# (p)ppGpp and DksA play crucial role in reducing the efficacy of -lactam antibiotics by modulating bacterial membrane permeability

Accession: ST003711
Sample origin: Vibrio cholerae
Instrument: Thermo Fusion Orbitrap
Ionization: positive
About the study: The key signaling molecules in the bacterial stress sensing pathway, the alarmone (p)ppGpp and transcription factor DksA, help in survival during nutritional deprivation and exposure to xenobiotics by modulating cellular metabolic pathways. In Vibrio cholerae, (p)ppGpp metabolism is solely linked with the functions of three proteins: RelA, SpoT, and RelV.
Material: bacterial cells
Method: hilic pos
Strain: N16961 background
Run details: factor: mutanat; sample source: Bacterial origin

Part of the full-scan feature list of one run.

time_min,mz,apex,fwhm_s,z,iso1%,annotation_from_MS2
6.28,147.0765,2.7e5,9,-,-,Glutamine; C5H10N2O3 [M+H]+
6.28,189.1346,1.2e5,9,1,8,C7H17N4O2+
6.31,261.0370,2.8e5,11,1,6,
6.31,298.9929,2.2e5,11,1,6,
6.31,278.0635,2.1e5,11,1,7,C6H17NO9P+
6.31,324.0591,1.8e5,9,1,10,
6.31,336.9488,1.5e5,11,1,8,
6.31,583.4543,1.1e5,9,1,35,
6.31,320.9749,6.1e4,11,-,-,
6.31,283.0189,5.8e4,11,-,-,
6.34,122.0813,2.3e6,7,1,5,
6.34,189.1235,5.7e5,7,1,9,
6.34,470.3702,2.8e5,9,1,23,
6.34,364.0653,2.7e5,11,1,11,
6.34,104.0707,1.5e5,7,-,-,C4H10NO2+
6.37,274.1761,1.7e5,9,1,13,C12H24N3O4+
6.37,613.1594,1.2e5,9,1,20,
6.37,132.1020,7.3e4,9,-,-,C6H14NO2+
6.39,216.0632,2.6e5,7,1,6,
6.39,176.1030,1.5e5,7,-,-,Citrulline; C6H13N3O3 [M+H]+
6.39,156.0768,1.1e5,11,1,8,histidine; C6H9N3O2 [M+H]+
6.39,145.1336,1.1e5,9,-,-,
6.39,214.0589,8.4e4,7,-,-,
6.39,254.0190,7.8e4,7,-,-,
6.39,159.0764,6.5e4,7,-,-,
6.42,357.2861,3.7e5,7,1,18,C18H37N4O3+
6.42,462.2195,1.9e5,9,1,20,
6.45,174.8960,2.0e5,23,-,-,
6.45,310.8288,1.0e5,18,-,-,
6.45,291.1299,7.7e4,7,-,-,
6.45,391.1824,6.8e4,7,-,-,
6.45,294.8548,6.5e4,19,-,-,
6.51,212.8518,8.8e4,51,-,-,
6.57,216.1708,8.0e6,9,1,10,C10H22N3O2+
6.57,244.2020,1.9e5,7,1,11,C12H26N3O2+
6.57,217.1679,8.9e4,9,1,9,
6.57,254.1266,7.1e4,9,-,-,
6.63,186.1602,1.4e6,11,1,11,C9H20N3O+
6.63,143.1180,5.8e4,9,-,-,C7H15N2O+
6.69,522.2030,1.5e5,9,1,19,
6.69,543.1323,7.4e4,9,1,27,
6.72,106.0864,1.2e5,9,-,-,
6.75,131.1180,1.1e7,9,1,0,
6.75,114.0915,1.9e6,11,1,8,C6H12NO+
6.75,132.1214,5.7e5,9,1,4,
6.75,630.1685,1.2e5,9,1,23,C19H34N7O13P2+
6.75,169.0738,7.6e4,9,-,-,
6.75,132.1150,7.4e4,9,-,-,
6.75,72.0809,6.2e4,11,-,-,
6.81,117.1024,4.7e5,11,1,6,C5H13N2O+
6.81,100.0759,3.5e5,9,1,6,C5H10NO+
6.90,262.2458,7.7e4,206,1,8,
6.93,684.2558,1.7e5,7,1,26,
6.93,135.1016,1.0e5,179,1,8,
6.93,705.1851,9.0e4,7,1,27,
6.96,121.0860,6.5e4,185,-,-,
7.01,278.2690,2.1e5,179,1,16,
7.01,276.2614,2.0e5,206,1,9,
7.01,292.2846,1.6e5,204,-,-,C16H38NO3+
7.01,193.1434,9.0e4,316,-,-,C9H21O4+
7.13,136.9403,5.1e6,7,1,2,
7.13,234.9173,3.8e6,7,1,4,
7.13,176.8754,2.4e6,9,1,1,
7.13,332.8944,1.9e6,7,1,6,
7.13,94.9298,6.1e5,11,-,-,
7.13,290.8837,5.3e5,7,-,-,
7.13,372.8293,3.1e5,7,-,-,
7.13,430.8712,2.8e5,7,-,-,
7.13,318.8786,2.7e5,7,-,-,
7.13,313.2140,2.1e5,14,1,17,
7.13,314.7875,1.9e5,9,-,-,
7.13,122.9246,1.8e5,7,-,-,
7.13,220.9015,1.8e5,7,-,-,
7.13,330.8188,1.7e5,7,-,-,
7.13,292.8817,1.7e5,7,-,-,
7.13,112.8958,1.6e5,21,-,-,
7.13,470.8064,1.4e5,7,-,-,
7.13,232.8418,1.3e5,11,-,-,
7.13,299.1983,1.2e5,14,1,18,
7.13,274.8523,1.2e5,7,-,-,
7.13,432.8693,1.0e5,7,-,-,
7.13,374.8275,1.0e5,7,-,-,
7.13,96.9279,9.6e4,11,-,-,
7.13,528.8483,9.5e4,11,-,-,
7.13,376.7879,8.6e4,9,-,-,
7.13,320.8767,8.4e4,7,-,-,
7.13,276.8316,7.8e4,11,-,-,
7.13,472.7856,7.7e4,7,-,-,
7.13,192.9066,7.6e4,7,-,-,
7.13,476.7442,7.2e4,9,-,-,
7.13,374.8087,7.2e4,7,-,-,
7.13,412.7646,6.8e4,7,-,-,
7.13,316.7856,6.6e4,9,-,-,
7.13,238.9134,6.5e4,7,-,-,
7.13,336.8905,6.3e4,7,-,-,
7.19,229.1911,6.9e4,7,-,-,
7.22,160.9015,4.5e5,5,-,-,
7.22,218.9433,4.1e5,12,-,-,
7.22,300.9463,1.5e5,5,-,-,
7.22,78.9558,1.1e5,7,-,-,
